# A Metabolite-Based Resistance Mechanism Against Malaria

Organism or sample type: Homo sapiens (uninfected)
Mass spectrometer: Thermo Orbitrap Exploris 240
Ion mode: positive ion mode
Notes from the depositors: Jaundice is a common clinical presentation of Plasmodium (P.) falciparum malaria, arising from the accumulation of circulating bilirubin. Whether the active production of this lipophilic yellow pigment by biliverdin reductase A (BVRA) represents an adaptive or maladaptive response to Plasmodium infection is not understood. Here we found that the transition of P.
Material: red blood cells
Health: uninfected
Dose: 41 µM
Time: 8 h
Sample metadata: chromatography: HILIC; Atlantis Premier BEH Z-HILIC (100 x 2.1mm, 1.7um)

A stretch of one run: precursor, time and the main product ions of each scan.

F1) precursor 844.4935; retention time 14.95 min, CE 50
"MZ","height"
"767.446","999"
"666.334","627"
"401.684","618"

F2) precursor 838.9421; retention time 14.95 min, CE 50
"MZ","height"
"489.007","408"
"449.097","373"
"223.848","359"
"153.874","360"
"129.102","487"
"120.080","461"
"110.071","999"

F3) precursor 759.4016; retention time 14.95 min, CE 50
"MZ","height"
"759.403","999"
"654.348","648"

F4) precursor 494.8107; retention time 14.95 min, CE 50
"MZ","height"
"178.933","987"
"133.192","999"
"132.519","943"
"91.086","892"

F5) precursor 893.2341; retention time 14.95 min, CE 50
"MZ","height"
"818.417","710"
"654.365","999"
"469.449","694"
"421.647","757"

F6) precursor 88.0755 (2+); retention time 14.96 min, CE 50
"MZ","height"
"164.355","94"
"88.076","999"
"70.065","592"
"65.241","88"
"58.731","90"
"56.447","97"
"53.717","91"
"43.018","204"

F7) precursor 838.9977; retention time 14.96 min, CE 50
"MZ","height"
"559.420","426"
"316.352","435"
"176.134","468"
"110.071","999"

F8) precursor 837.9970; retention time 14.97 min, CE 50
"MZ","height"
"362.098","830"
"228.433","999"
"94.226","897"
"89.274","882"

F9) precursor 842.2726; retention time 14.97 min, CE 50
"MZ","height"
"475.401","999"

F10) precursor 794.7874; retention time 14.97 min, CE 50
"MZ","height"
"369.476","913"
"134.545","999"
"107.584","864"

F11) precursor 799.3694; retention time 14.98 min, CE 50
"MZ","height"
"792.410","999"
"582.167","606"
"417.074","547"

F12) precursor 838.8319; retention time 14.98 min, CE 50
"MZ","height"
"402.035","433"
"120.080","491"
"110.072","999"
"101.110","415"

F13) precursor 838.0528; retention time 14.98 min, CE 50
"MZ","height"
"303.375","819"
"283.399","889"
"263.244","789"
"228.430","999"
"209.951","693"
"105.252","968"
"91.597","759"

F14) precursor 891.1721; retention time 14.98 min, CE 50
"MZ","height"
"866.511","477"
"820.488","397"
"813.424","322"
"790.421","268"
"775.424","236"
"768.441","432"
"767.446","999"
"749.440","398"
"724.369","275"
"693.383","253"
"655.366","390"
"654.362","563"
"638.347","279"
"554.295","255"
"553.312","389"
"538.232","237"
"536.299","229"
"528.249","281"
"524.248","275"
"467.188","327"
"445.208","295"
"425.212","236"

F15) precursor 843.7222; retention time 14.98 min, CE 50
"MZ","height"
"654.362","999"

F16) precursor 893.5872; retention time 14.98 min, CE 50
"MZ","height"
"891.357","660"
"767.449","921"
"654.359","999"
"646.978","631"
"444.114","615"
"416.824","605"

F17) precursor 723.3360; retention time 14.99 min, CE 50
"MZ","height"
"657.046","328"
"260.230","288"
"180.792","297"
"129.102","369"
"120.081","490"
"110.072","999"
"91.120","299"
"86.096","726"
"84.081","674"

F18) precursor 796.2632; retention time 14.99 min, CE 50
"MZ","height"
"774.065","651"
"743.161","675"
"693.958","806"
"668.110","999"
"633.253","606"
"607.892","611"
"595.028","740"
"553.230","666"
"543.250","643"
"542.511","665"
"497.802","639"
"479.190","648"
"475.808","690"
"430.873","689"
"409.578","664"
"404.964","641"
"401.321","744"

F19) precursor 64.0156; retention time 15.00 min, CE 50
"MZ","height"
"48.980","803"
"45.316","999"
"41.820","829"

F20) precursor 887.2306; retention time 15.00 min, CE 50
"MZ","height"
"228.413","710"
"198.485","572"
"110.071","999"

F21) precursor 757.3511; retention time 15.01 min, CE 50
"MZ","height"
"744.396","776"
"736.126","889"
"654.356","999"

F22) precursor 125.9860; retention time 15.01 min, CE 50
"MZ","height"
"108.044","999"
"84.960","619"
"62.044","342"

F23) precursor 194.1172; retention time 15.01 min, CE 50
"MZ","height"
"194.118","612"
"135.044","999"
"107.049","321"
"58.065","308"

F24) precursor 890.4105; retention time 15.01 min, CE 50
"MZ","height"
"866.515","542"
"847.470","231"
"842.461","269"
"830.793","233"
"829.488","258"
"820.495","239"
"768.446","300"
"767.448","790"
"726.388","200"
"654.360","999"
"637.331","198"
"612.381","285"
"593.339","195"
"582.300","226"
"554.287","235"
"553.308","330"
"546.250","220"
"538.224","243"
"486.275","226"
"453.212","216"
"445.210","229"
"412.219","195"

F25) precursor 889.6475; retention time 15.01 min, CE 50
"MZ","height"
"209.102","114"
"129.102","382"
"120.081","320"
"110.071","999"

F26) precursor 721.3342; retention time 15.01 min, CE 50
"MZ","height"
"637.345","843"
"625.737","999"

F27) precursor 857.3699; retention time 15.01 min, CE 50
"MZ","height"
"4012.754","999"
"1152.887","730"

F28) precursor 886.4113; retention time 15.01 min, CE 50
"MZ","height"
"884.767","354"
"417.890","290"
"278.145","325"
"129.102","530"
"110.071","999"

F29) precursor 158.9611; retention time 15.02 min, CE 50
"MZ","height"
"131.118","999"
"114.972","587"
"65.909","454"
"55.934","888"
"50.028","478"

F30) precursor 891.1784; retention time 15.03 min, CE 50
"MZ","height"
"888.181","356"
"876.490","283"
"866.501","331"
"850.486","315"
"820.473","276"
"772.416","288"
"768.440","584"
"767.448","999"
"749.453","393"
"655.356","314"
"654.362","871"
"593.325","363"
"577.303","283"
"564.279","265"
"554.287","299"
"553.312","716"
"524.241","269"
"484.284","322"
"467.189","449"
"450.281","226"
"445.211","321"
"400.167","330"

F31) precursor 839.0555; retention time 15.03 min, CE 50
"MZ","height"
"776.437","443"
"677.118","388"
"129.103","516"
"110.071","999"

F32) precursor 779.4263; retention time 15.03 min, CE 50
"MZ","height"
"672.465","999"

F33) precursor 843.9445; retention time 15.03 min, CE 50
"MZ","height"
"767.419","948"
"675.394","808"
"654.365","999"

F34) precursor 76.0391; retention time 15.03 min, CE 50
"MZ","height"
"76.040","999"
"73.335","653"
"71.392","639"
"69.492","643"
"68.955","717"
"68.798","640"
"66.994","659"
"62.414","706"
"59.366","681"
"58.542","698"
"58.065","632"
"54.359","715"
"54.186","803"
"53.854","626"
"47.841","635"
"47.542","667"
"45.306","688"
"44.081","744"
"42.984","727"
"42.949","735"
"40.643","702"
"40.098","642"

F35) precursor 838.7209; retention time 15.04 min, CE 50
"MZ","height"
"129.101","488"
"124.528","434"
"110.072","999"
"99.240","469"
"94.634","441"

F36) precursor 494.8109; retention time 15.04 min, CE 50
"MZ","height"
"318.795","999"
"233.212","567"
"135.767","531"
"87.502","427"
"54.475","480"

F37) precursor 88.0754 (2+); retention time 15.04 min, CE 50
"MZ","height"
"104.629","90"
"88.076","999"
"71.049","101"
"70.065","531"
"69.545","76"
"45.443","92"
"43.018","244"

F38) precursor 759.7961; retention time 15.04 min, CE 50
"MZ","height"
"5444.080","989"
"759.311","999"

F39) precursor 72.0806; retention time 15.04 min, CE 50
"MZ","height"
"72.081","999"
"55.054","447"

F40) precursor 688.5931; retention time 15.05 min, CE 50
"MZ","height"
"184.130","409"
"169.956","377"
"120.081","440"
"110.071","873"
"86.097","669"
"84.081","999"

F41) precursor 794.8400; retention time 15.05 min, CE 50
"MZ","height"
"275.988","774"
"194.106","999"
"141.374","755"
"97.680","780"

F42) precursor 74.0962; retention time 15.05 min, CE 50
"MZ","height"
"74.096","999"
"46.065","109"

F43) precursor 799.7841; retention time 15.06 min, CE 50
"MZ","height"
"756.897","951"
"738.017","894"
"702.025","780"
"687.199","881"
"682.631","858"
"622.672","760"
"600.383","929"
"567.151","714"
"548.188","754"
"514.531","819"
"498.872","865"
"483.393","998"
"462.559","999"

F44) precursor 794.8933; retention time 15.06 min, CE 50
"MZ","height"
"264.682","999"
"220.265","851"
"158.720","833"
"93.967","981"

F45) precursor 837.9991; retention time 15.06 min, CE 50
"MZ","height"
"796.835","999"
"768.516","732"
"623.360","835"
"618.765","907"
"593.995","753"
"585.024","892"
"547.188","863"
"530.162","897"
"522.333","761"
"507.838","715"
"475.467","802"
"470.842","754"
"468.537","728"
"408.129","754"

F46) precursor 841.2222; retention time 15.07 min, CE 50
"MZ","height"
"813.417","267"
"806.422","237"
"773.431","476"
"772.423","471"
"768.442","551"
"767.443","933"
"749.449","464"
"728.913","243"
"726.388","274"
"656.370","314"
"654.357","999"
"637.317","351"
"593.330","242"
"592.319","249"
"554.286","261"
"553.309","416"
"546.258","325"
"528.286","269"
"497.216","274"
"467.187","359"
"441.192","338"
"412.217","248"

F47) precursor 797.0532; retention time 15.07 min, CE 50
"MZ","height"
"797.052","294"
"767.444","999"
"654.361","532"
"554.290","316"
"524.255","252"
"467.187","289"

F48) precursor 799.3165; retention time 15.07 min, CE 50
"MZ","height"
"669.195","999"

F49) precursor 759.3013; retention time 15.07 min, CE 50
"MZ","height"
"1968.949","999"
"1053.483","805"
"1048.154","954"

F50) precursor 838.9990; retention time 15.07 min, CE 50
"MZ","height"
"296.620","664"
"236.473","771"
"134.773","685"
"129.101","795"
"125.791","678"
"110.072","999"

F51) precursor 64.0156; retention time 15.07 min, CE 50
"MZ","height"
"54.007","999"
"51.479","960"
"41.941","998"

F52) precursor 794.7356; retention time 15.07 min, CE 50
"MZ","height"
"550.105","863"
"250.844","800"
"91.899","999"

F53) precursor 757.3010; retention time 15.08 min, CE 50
"MZ","height"
"666.541","941"
"654.350","999"
"461.614","834"

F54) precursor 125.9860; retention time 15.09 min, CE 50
"MZ","height"
"114.131","374"
"108.045","999"
"103.058","350"

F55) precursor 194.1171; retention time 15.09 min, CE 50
"MZ","height"
"194.117","597"
"168.205","117"
"135.044","999"
"107.050","168"
"58.065","278"

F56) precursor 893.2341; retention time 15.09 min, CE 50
"MZ","height"
"686.398","842"
"654.365","999"

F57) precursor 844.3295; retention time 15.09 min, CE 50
"MZ","height"
"813.987","999"

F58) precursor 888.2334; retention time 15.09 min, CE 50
"MZ","height"
"674.761","590"
"417.850","435"
"121.909","391"
"110.071","999"

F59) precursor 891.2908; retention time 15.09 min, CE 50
"MZ","height"
"820.474","410"
"813.407","229"
"768.446","361"
"767.445","999"
"749.449","306"
"714.353","246"
"655.364","404"
"654.358","721"
"553.311","343"
"530.788","187"
"513.278","210"
"467.187","332"
"441.193","350"
"426.232","233"
"400.162","289"

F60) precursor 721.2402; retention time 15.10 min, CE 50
"MZ","height"
"669.782","969"
"522.305","999"

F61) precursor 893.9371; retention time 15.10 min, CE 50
"MZ","height"
"666.541","999"

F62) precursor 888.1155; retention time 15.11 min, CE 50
"MZ","height"
"589.191","999"

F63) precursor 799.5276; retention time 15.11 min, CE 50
"MZ","height"
"618.070","999"
